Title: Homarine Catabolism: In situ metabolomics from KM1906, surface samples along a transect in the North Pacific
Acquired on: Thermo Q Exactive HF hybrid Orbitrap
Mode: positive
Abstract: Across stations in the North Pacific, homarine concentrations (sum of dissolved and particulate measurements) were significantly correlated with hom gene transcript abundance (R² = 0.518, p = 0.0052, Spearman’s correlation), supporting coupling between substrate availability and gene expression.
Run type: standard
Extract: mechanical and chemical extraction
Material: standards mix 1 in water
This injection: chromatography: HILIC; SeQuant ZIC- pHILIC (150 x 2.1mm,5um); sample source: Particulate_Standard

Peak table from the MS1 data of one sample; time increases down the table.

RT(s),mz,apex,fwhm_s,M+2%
398,172.153,2.4e4,52,-
398,155.107,2.1e4,52,-
398,142.086,2.0e4,18,-
398,370.295,1.9e4,6,-
399,298.097,3.7e4,49,-
399,123.117,2.3e4,36,-
399,157.123,1.9e4,7,-
400,382.130,2.4e4,33,-
400,182.118,2.1e4,7,-
400,136.076,2.1e4,32,-
401,117.066,3.1e4,7,-
401,123.081,3.0e4,18,-
401,99.092,2.8e4,11,-
401,242.015,2.7e4,24,-
401,205.086,2.6e4,72,-
401,172.170,2.5e4,5,-
401,142.004,2.4e4,31,-
401,105.070,2.4e4,18,-
401,251.223,2.4e4,7,-
401,180.175,2.4e4,9,-
401,139.076,2.2e4,5,-
402,60.058,4.3e4,14,-
402,65.027,3.2e4,78,-
402,158.986,2.2e4,15,-
402,427.141,2.1e4,15,-
403,286.213,4.2e4,98,-
403,193.134,3.0e4,46,-
403,286.117,2.3e4,13,-
403,248.164,2.3e4,37,-
404,186.149,3.3e4,11,-
404,187.144,2.3e4,7,-
405,239.149,2.9e4,62,-
405,226.211,2.9e4,12,-
405,202.155,2.6e4,14,-
405,170.154,2.5e4,87,-
405,437.346,2.5e4,45,-
405,121.966,2.4e4,56,-
405,126.066,2.2e4,29,-
405,111.081,2.1e4,10,-
405,127.050,2.0e4,14,-
406,366.373,3.5e4,56,-
406,167.107,2.7e4,8,-
406,229.073,2.5e4,20,-
406,359.205,2.5e4,15,-
406,200.165,2.1e4,11,-
407,84.045,5.8e4,57,-
407,154.086,3.1e4,24,-
408,215.164,3.7e4,9,-
409,196.081,2.9e4,18,-
409,97.065,3.7e4,20,-
409,128.107,3.1e4,50,-
409,369.429,2.6e4,6,-
409,128.071,2.2e4,10,-
409,124.004,2.2e4,7,-
410,78.081,5.0e4,24,-
410,227.298,4.9e4,21,-
410,170.118,4.3e4,63,-
410,73.085,3.1e4,13,-
410,261.243,2.6e4,9,-
411,127.087,3.7e4,105,-
411,224.018,3.6e4,23,-
411,399.146,2.5e4,4,-
412,384.110,9.1e4,31,-
412,60.058,5.3e4,24,-
412,425.267,3.6e4,37,-
412,151.058,3.4e4,15,-
413,87.027,9.2e4,20,-
413,330.264,4.0e4,46,-
413,315.195,3.5e4,15,-
414,373.164,7.6e4,19,-
414,272.164,7.5e4,18,-
414,390.106,7.3e4,14,-
414,247.072,7.1e4,20,-
414,335.111,5.9e4,16,-
414,314.147,4.4e4,31,-
414,174.113,3.5e4,8,-
414,230.119,3.4e4,26,-
414,99.092,2.4e4,9,-
415,326.057,7.2e4,21,-
415,572.159,6.2e4,13,-
415,195.122,5.4e4,14,-
415,405.077,3.6e4,10,-
415,289.123,3.2e4,25,-
416,61.011,8.0e4,20,-
416,400.039,7.9e4,24,-
416,117.103,3.5e4,37,-
416,91.042,3.1e4,22,-
416,172.153,2.4e4,14,-
417,417.134,1.0e5,18,-
417,357.071,4.6e4,24,-
417,88.051,3.9e4,45,-
417,105.034,3.0e4,5,-
417,286.117,2.7e4,12,-
418,316.162,6.2e4,13,-
418,228.036,5.2e4,14,-
418,354.170,4.1e4,14,-
418,201.090,3.9e4,23,-
418,375.081,3.9e4,15,-
418,271.132,3.4e4,11,-
418,151.058,5.9e4,11,-
418,391.098,4.8e4,17,-
418,123.056,4.2e4,17,-
418,134.106,3.5e4,21,-
418,184.714,3.4e4,7,-
418,208.170,2.3e4,4,-
419,125.082,3.8e4,15,-
419,209.154,3.6e4,23,-
419,464.374,3.6e4,15,-
419,202.144,3.0e4,14,-
419,104.037,2.7e4,19,-
420,135.028,8.2e4,20,-
420,148.043,5.2e4,20,-
420,147.081,4.8e4,68,-
420,244.118,3.6e4,15,-
421,329.280,5.7e4,52,-
421,136.076,2.8e4,8,-
423,69.071,6.5e4,24,-
423,110.072,3.5e4,18,-
423,213.094,3.0e4,22,-
423,191.164,2.6e4,5,-
424,194.022,7.7e4,25,-
424,288.131,7.3e4,25,-
424,228.232,4.1e4,21,-
424,128.107,3.9e4,10,-
424,107.086,2.8e4,16,-
424,143.154,2.7e4,9,-
424,151.012,2.6e4,14,-
424,170.154,2.4e4,6,-
424,181.014,2.3e4,7,-
425,356.280,3.1e4,8,-
425,154.086,3.0e4,11,-
425,152.063,3.0e4,15,-
425,84.081,2.6e4,5,-
425,160.023,2.2e4,6,-
426,173.129,6.3e4,35,-
426,178.123,3.8e4,13,-
426,82.053,3.2e4,8,-
427,200.122,8.6e4,14,-
427,170.027,4.3e4,43,-
427,133.099,3.4e4,11,-
427,211.170,2.6e4,5,-
427,334.311,2.5e4,11,-
427,158.081,2.5e4,5,-
428,140.126,3.3e4,19,-
428,174.014,3.2e4,14,-
428,151.058,3.2e4,7,-
428,126.092,2.9e4,6,-
428,327.078,2.8e4,11,-
428,493.328,2.8e4,13,-
428,142.086,2.5e4,12,-
428,123.117,1.9e4,5,-
428,95.086,5.5e4,81,-
428,370.234,3.3e4,45,-
428,313.176,3.2e4,11,-
428,420.332,3.0e4,19,-
428,117.066,2.1e4,11,-
429,273.127,4.4e4,36,-
429,256.166,3.7e4,16,-
429,394.353,3.2e4,8,-
429,134.107,2.9e4,9,-
429,127.075,2.6e4,11,-
430,186.953,3.9e4,6,-
430,174.113,2.2e4,9,-
431,170.118,4.1e4,15,-
432,199.181,3.5e4,17,-
432,141.983,2.7e4,7,-
433,87.056,5.2e4,28,-
433,89.060,3.0e4,8,-
433,366.373,2.9e4,14,-
433,264.159,2.8e4,10,-
434,219.048,4.0e4,17,-
434,156.102,2.9e4,14,-
434,158.165,2.7e4,14,-
435,192.024,7.7e4,32,-
435,176.066,6.2e4,17,-
435,199.169,6.0e4,11,-
435,251.991,4.5e4,82,-
435,118.420,3.9e4,4,-
435,126.066,3.6e4,19,-
435,324.217,3.5e4,19,-
435,81.071,2.3e4,6,-
436,227.183,5.4e4,7,-
436,105.034,4.9e4,20,-
436,210.080,4.4e4,17,-
436,396.395,2.8e4,9,-
436,162.113,2.5e4,5,-
437,106.050,6.1e4,23,-
437,103.956,4.7e4,20,-
437,217.089,4.4e4,22,-
437,185.127,3.8e4,7,-
437,298.097,3.1e4,12,-
437,88.113,9.3e4,138,-
437,229.199,5.1e4,9,-
437,159.149,3.0e4,14,-
438,424.264,8.7e4,20,-
438,312.041,8.7e4,24,-
438,164.971,3.7e4,9,-
438,211.108,3.7e4,28,-
438,91.051,3.5e4,28,-
439,145.986,6.9e4,53,-
439,212.074,6.7e4,8,-
439,166.050,5.8e4,11,-
439,278.903,5.1e4,16,-
439,139.050,5.0e4,17,-
439,288.290,4.6e4,9,-
439,100.040,4.2e4,11,-
440,60.058,5.6e4,15,-
440,109.102,3.9e4,87,-
441,103.087,6.9e4,31,-
441,147.984,3.7e4,21,-
442,118.420,8.9e4,7,-
442,227.300,6.8e4,19,-
442,90.092,6.1e4,78,-
442,95.019,5.5e4,36,-
443,159.030,4.6e4,15,-
443,172.097,4.6e4,43,-
444,167.093,7.2e4,107,-
444,98.985,5.1e4,14,-
445,223.977,6.3e4,16,-
445,217.107,5.8e4,14,-
446,256.264,9.2e4,15,-
446,207.130,8.9e4,23,-
446,89.072,7.0e4,59,-
446,118.123,5.5e4,97,-
446,117.754,9.3e4,23,-
446,124.013,5.1e4,16,-
446,204.054,3.8e4,9,-
447,144.077,5.0e4,10,-
447,124.036,4.3e4,7,-
448,203.368,9.7e4,22,-
448,60.058,8.3e4,12,-
448,171.138,4.9e4,35,-
448,212.165,4.9e4,172,-
449,204.883,9.9e4,22,-
449,195.088,5.9e4,79,-
449,329.280,5.0e4,65,-
449,60.082,4.9e4,12,-
449,315.301,4.4e4,16,-
450,227.303,8.4e4,12,-
450,233.915,6.6e4,7,-
450,294.952,6.2e4,19,-
450,193.095,5.1e4,23,-
450,86.032,5.0e4,23,-
451,193.155,8.7e4,25,-
452,91.030,1.0e5,67,-
452,96.045,7.2e4,27,-
452,85.052,4.4e4,15,-
452,91.042,4.2e4,11,-
453,189.087,7.9e4,21,-
453,399.109,5.0e4,8,-
453,111.056,4.9e4,23,-
453,182.165,4.0e4,64,-
453,178.123,3.4e4,35,-
454,172.097,4.7e4,10,-
454,106.052,4.4e4,8,-
454,122.097,4.3e4,24,-
454,227.183,4.1e4,16,-
455,208.935,3.6e4,11,-
456,340.268,8.0e4,13,-
456,290.269,6.1e4,137,-
456,241.059,4.4e4,9,-
456,235.101,4.1e4,12,-
456,388.212,4.1e4,9,-
456,141.139,3.5e4,25,-
456,77.039,3.5e4,25,-
456,112.095,3.2e4,31,-
457,125.108,7.1e4,122,-
457,268.128,5.0e4,18,-
457,384.403,4.1e4,14,-
457,316.189,3.9e4,49,-
457,371.327,3.8e4,9,-
457,447.347,3.3e4,6,-
457,475.298,2.9e4,31,-
457,209.013,2.8e4,16,-
458,149.014,4.2e4,13,-
458,140.143,3.7e4,8,-
458,420.333,3.6e4,8,-
458,97.065,3.5e4,81,-
458,120.081,3.5e4,15,-
458,235.913,3.2e4,22,-
458,324.217,2.8e4,12,-
459,126.055,4.8e4,11,-
459,218.936,4.5e4,37,-
459,144.077,4.4e4,74,-
460,158.118,3.8e4,17,-
460,87.056,3.7e4,16,-
460,181.123,3.1e4,14,-
460,245.194,2.9e4,60,-
460,337.329,2.6e4,8,-
460,357.099,2.5e4,14,-
460,213.094,2.3e4,19,-
461,294.952,5.6e4,44,-
461,91.051,4.9e4,19,-
461,300.885,2.8e4,26,-
461,227.201,2.7e4,7,-
461,154.086,2.2e4,16,-
462,198.149,4.6e4,12,-
462,144.066,3.2e4,13,-
462,136.076,2.8e4,7,-
462,268.154,2.5e4,5,-
462,380.336,2.2e4,7,-
462,115.964,2.1e4,16,-
462,181.014,2.1e4,10,-
462,121.040,2.0e4,6,-
462,390.964,2.0e4,14,-
463,198.128,2.5e4,14,-
463,244.264,2.1e4,39,-
463,165.139,2.1e4,5,-
463,138.091,2.1e4,16,-
464,164.136,3.3e4,61,-
464,464.374,2.6e4,16,-
464,230.916,2.3e4,10,-
464,93.070,2.1e4,10,-
465,98.061,2.9e4,21,-
465,139.075,2.1e4,17,-
465,141.091,1.9e4,6,-
466,166.086,2.5e4,19,-
466,159.149,2.3e4,25,-
466,222.149,2.0e4,8,-
467,186.185,2.4e4,20,-
467,117.103,2.1e4,27,-
467,105.954,2.0e4,22,-
467,211.096,2.0e4,17,-
468,322.910,4.6e4,44,-
468,174.113,2.7e4,41,-
468,104.037,2.4e4,9,-
468,121.101,2.2e4,8,-
468,191.164,3.1e4,31,-
468,202.144,2.4e4,15,-
468,226.211,1.9e4,6,-
469,60.058,5.1e4,14,-
469,327.078,2.2e4,24,-
469,84.056,2.2e4,11,-
469,120.066,2.1e4,8,-
469,219.142,2.0e4,7,-
470,139.050,9.4e4,32,-
470,262.144,2.7e4,21,-
470,493.327,2.7e4,14,-
470,354.337,1.9e4,5,-
471,356.881,3.4e4,42,-
471,294.206,2.8e4,34,-
471,184.108,2.2e4,17,-
471,170.154,2.1e4,35,-
471,437.374,1.9e4,14,-
472,158.081,3.0e4,33,-
472,89.035,1.9e4,14,-
472,172.133,1.9e4,12,-
473,708.512,3.9e4,18,-
473,142.086,2.5e4,52,-
473,342.202,2.4e4,17,-
473,278.211,2.1e4,15,-
473,256.166,1.9e4,10,-
474,129.066,1.9e4,12,-
475,278.903,6.7e4,39,-
475,203.139,4.6e4,39,-
475,60.058,4.1e4,5,-
475,117.111,2.2e4,17,-
475,338.870,2.1e4,7,-
476,189.114,4.2e4,40,-
476,125.096,2.7e4,29,-
476,103.132,2.4e4,17,-
476,268.154,1.9e4,7,-
477,275.176,2.0e4,10,-
479,113.071,2.5e4,15,-
479,194.997,2.5e4,25,-
479,155.107,2.2e4,5,-
479,68.050,2.1e4,17,-
480,177.033,9.6e4,40,-
480,60.058,5.8e4,6,-
480,179.049,3.8e4,44,-
480,354.099,3.4e4,29,-
480,216.067,2.9e4,48,-
480,304.900,2.4e4,9,-
480,447.347,2.4e4,16,-
480,81.071,2.2e4,19,-
480,332.149,2.0e4,6,-
480,104.037,2.0e4,7,-
480,117.066,1.9e4,9,-
480,249.185,1.9e4,6,-
480,185.173,2.5e4,33,-
480,188.032,2.2e4,27,-
480,230.916,2.2e4,14,-
481,453.369,2.7e4,8,-
481,438.379,2.5e4,40,-
481,313.176,2.3e4,36,-
481,200.968,2.3e4,33,-
481,195.138,1.9e4,13,-
482,143.154,4.5e4,73,-
482,180.102,2.8e4,23,-
482,123.041,2.8e4,15,-
482,261.243,2.6e4,9,-
482,239.128,2.3e4,12,-
482,136.076,2.1e4,12,-
482,144.928,2.1e4,27,-
482,127.112,2.1e4,8,-
483,144.138,3.3e4,43,-
483,109.076,2.7e4,76,-
483,324.217,2.6e4,10,-
483,299.258,2.3e4,27,-
483,160.097,2.3e4,27,-
